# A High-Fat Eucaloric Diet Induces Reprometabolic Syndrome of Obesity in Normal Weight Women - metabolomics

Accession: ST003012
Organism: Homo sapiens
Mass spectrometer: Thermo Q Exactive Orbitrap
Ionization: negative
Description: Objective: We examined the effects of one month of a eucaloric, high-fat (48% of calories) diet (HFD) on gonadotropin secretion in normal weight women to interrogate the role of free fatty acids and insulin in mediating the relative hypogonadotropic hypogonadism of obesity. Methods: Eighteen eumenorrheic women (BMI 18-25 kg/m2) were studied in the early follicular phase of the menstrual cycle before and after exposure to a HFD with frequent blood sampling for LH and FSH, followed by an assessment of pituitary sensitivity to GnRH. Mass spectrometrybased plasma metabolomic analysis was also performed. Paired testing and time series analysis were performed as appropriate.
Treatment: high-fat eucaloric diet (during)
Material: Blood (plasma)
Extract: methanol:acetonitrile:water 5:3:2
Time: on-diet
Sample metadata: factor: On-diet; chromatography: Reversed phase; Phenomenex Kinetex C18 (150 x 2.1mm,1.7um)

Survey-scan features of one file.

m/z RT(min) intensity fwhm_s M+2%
405.048 0.66 3.8e4 3 -
306.167 0.66 1.3e5 2 -
340.161 0.66 1.2e5 2 -
176.092 0.66 1.2e5 2 -
366.109 0.66 9.0e4 2 -
162.076 0.66 7.4e4 3 -
331.104 0.66 7.2e4 1 -
109.028 0.66 5.7e4 1 -
76.002 0.66 2.6e4 2 -
206.103 0.67 4.3e5 2 -
220.119 0.67 3.7e5 2 -
353.157 0.67 2.6e5 2 -
199.037 0.67 1.5e5 1 -
196.074 0.67 1.3e5 2 -
136.039 0.67 1.1e5 1 -
142.050 0.67 8.9e4 2 -
222.098 0.67 7.5e4 2 -
171.946 0.67 3.5e4 4 -
144.915 0.67 2.8e4 5 -
134.027 0.67 1.2e5 1 -
93.033 0.67 9.9e4 2 -
159.077 0.67 7.5e4 4 -
197.067 0.68 4.3e5 2 -
137.023 0.68 4.0e5 1 -
279.039 0.68 2.4e5 1 -
328.108 0.68 2.4e5 1 -
157.086 0.68 1.5e5 2 -
117.067 0.68 1.2e5 1 -
159.102 0.68 1.1e5 1 -
334.126 0.68 1.1e5 2 -
238.025 0.68 9.4e4 1 -
187.108 0.68 9.1e4 1 -
150.038 0.68 9.0e4 1 -
198.075 0.68 8.8e4 1 -
145.086 0.68 8.7e4 1 -
212.059 0.68 8.3e4 2 -
403.069 0.68 8.1e4 1 -
184.058 0.68 7.9e4 1 -
140.009 0.68 7.4e4 2 -
144.065 0.68 6.8e4 3 -
248.054 0.68 6.5e4 2 -
314.056 0.68 6.0e4 1 -
255.087 0.68 5.3e4 2 -
205.052 0.68 4.9e4 3 -
276.055 0.68 4.3e4 1 -
546.040 0.68 2.7e4 4 -
156.066 0.68 2.6e4 10 -
310.151 0.68 1.9e5 2 -
100.932 0.68 1.7e5 3 -
134.046 0.68 1.2e5 2 -
285.002 0.68 1.2e5 8 -
202.048 0.68 1.1e5 2 -
171.102 0.68 1.0e5 2 -
156.022 0.68 7.8e4 4 -
237.015 0.68 5.0e4 4 -
169.086 0.68 3.9e4 2 -
149.060 0.68 3.8e4 1 -
463.094 0.68 3.2e4 2 -
115.075 0.69 2.8e5 5 -
130.943 0.69 2.0e5 4 -
153.016 0.69 1.1e5 5 -
116.971 0.69 1.0e5 3 -
201.038 0.69 7.7e4 5 -
171.047 0.69 7.4e4 3 -
283.030 0.69 6.3e4 3 -
160.061 0.69 5.3e4 8 -
139.000 0.69 3.9e4 5 -
153.066 0.69 2.9e4 3 -
155.058 0.69 2.9e4 4 -
201.025 0.69 2.5e4 7 -
127.075 0.69 2.1e4 4 -
353.996 0.69 2.0e4 4 -
92.927 0.70 7.3e4 6 -
142.995 0.70 4.4e4 5 -
121.030 0.70 4.2e4 3 -
128.971 0.70 3.4e4 3 -
215.010 0.70 2.4e4 13 -
143.914 0.70 2.3e5 6 -
381.978 0.70 2.1e5 10 -
85.039 0.70 1.8e5 10 -
321.966 0.70 1.8e5 5 -
323.963 0.70 5.6e4 5 -
111.055 0.70 4.7e4 9 -
105.044 0.70 4.7e4 6 -
294.994 0.70 3.8e4 3 -
118.968 0.70 2.7e4 4 -
214.017 0.70 2.6e4 4 -
236.065 0.70 2.2e4 5 -
350.003 0.70 1.9e4 6 -
126.066 0.70 1.9e4 2 -
252.039 0.70 1.5e4 7 -
136.890 0.71 4.1e5 23 -
150.889 0.71 7.7e4 7 -
100.998 0.71 6.9e4 2 -
160.935 0.71 5.8e4 4 -
161.099 0.71 3.5e4 8 -
286.006 0.71 2.0e4 4 -
96.055 0.71 1.9e4 12 -
361.959 0.71 1.7e4 4 -
146.024 0.71 1.7e4 49 -
185.118 0.71 1.3e4 4 -
115.919 0.72 1.2e5 10 -
137.891 0.72 5.4e4 23 -
154.927 0.72 5.1e4 6 -
118.898 0.72 3.8e4 3 -
109.994 0.72 2.5e4 4 -
126.904 0.72 1.6e4 26 -
630.992 0.72 1.6e4 4 -
96.976 0.72 1.3e5 3 -
197.054 0.72 5.6e4 9 -
187.009 0.72 2.8e4 10 -
330.034 0.72 2.8e4 3 -
108.995 0.73 4.4e5 5 -
176.043 0.73 1.2e5 9 -
99.005 0.73 1.2e5 6 -
74.960 0.73 5.6e4 12 -
148.988 0.73 5.5e4 5 -
212.020 0.73 5.5e4 6 -
138.986 0.73 3.8e4 4 -
198.954 0.73 3.5e4 5 -
79.029 0.73 3.2e4 12 -
325.982 0.73 3.2e4 6 -
118.950 0.73 3.2e4 4 -
115.006 0.73 3.0e4 9 -
144.974 0.73 2.8e4 5 -
383.987 0.73 2.6e4 7 -
76.957 0.73 2.3e4 6 -
152.886 0.73 2.2e4 9 -
142.061 0.73 2.2e4 11 -
403.960 0.73 2.1e4 8 -
88.976 0.73 2.0e4 4 -
344.956 0.73 2.0e4 2 -
196.894 0.73 2.0e4 9 -
181.000 0.73 1.9e4 4 -
316.890 0.73 1.8e4 6 -
222.049 0.73 1.8e4 10 -
138.969 0.73 1.7e4 5 -
111.044 0.73 1.4e4 5 -
186.973 0.74 4.2e4 6 -
369.983 0.74 2.2e4 11 -
213.879 0.74 1.6e4 9 -
404.968 0.74 1.4e4 5 -
368.985 0.74 1.3e4 8 -
96.976 0.76 1.1e5 2 -
152.970 0.76 1.5e4 8 -
195.905 0.77 1.7e5 39 -
192.911 0.77 6.0e4 20 -
216.853 0.77 5.5e4 20 -
196.902 0.77 3.4e4 10 -
134.959 0.77 1.6e4 10 -
273.891 0.79 1.8e4 7 -
210.901 0.79 1.4e4 9 -
210.921 0.80 1.7e4 39 -
214.939 0.80 1.5e4 24 -
165.018 0.80 1.5e4 39 -
263.104 0.80 1.4e4 4 -
236.870 0.81 2.6e4 41 -
461.965 0.81 2.3e4 30 -
222.976 0.81 1.7e4 11 -
127.977 0.81 1.2e4 32 -
272.861 0.81 1.2e4 4 -
168.077 0.82 4.0e5 12 7
96.976 0.82 1.3e5 6 -
132.922 0.82 1.3e5 19 -
238.870 0.82 4.6e4 44 -
208.070 0.82 1.8e4 9 -
294.831 0.82 1.7e4 27 -
132.090 0.82 1.6e4 5 -
218.997 0.82 1.3e4 3 -
198.074 0.83 4.7e4 6 -
130.081 0.83 1.9e4 6 -
158.978 0.83 1.3e4 23 -
163.039 0.83 1.2e4 3 -
174.946 0.83 1.1e5 26 -
240.871 0.83 6.9e4 43 -
237.871 0.83 4.5e4 43 -
226.075 0.83 4.3e4 6 -
276.055 0.83 1.6e4 7 -
133.922 0.83 1.5e4 21 -
196.072 0.83 1.5e4 8 -
271.941 0.84 1.2e4 10 -
130.956 0.86 5.3e4 32 -
129.066 0.86 4.5e4 19 -
116.923 0.86 2.9e4 4 -
132.953 0.86 2.3e4 13 -
208.961 0.86 1.8e4 24 -
92.973 0.86 1.8e4 45 -
89.013 0.86 1.2e4 37 -
161.011 0.87 2.4e4 23 -
201.113 0.88 1.3e4 14 -
212.002 0.92 6.4e4 9 -
239.871 0.92 2.6e4 42 -
230.916 0.93 1.9e4 27 -
99.990 0.93 1.8e4 11 -
130.065 0.94 1.5e4 7 -
213.113 0.94 1.5e4 12 -
174.055 0.95 4.1e4 7 -
154.935 0.95 2.6e4 40 -
242.873 0.97 2.9e4 42 -
172.949 0.97 1.2e4 9 -
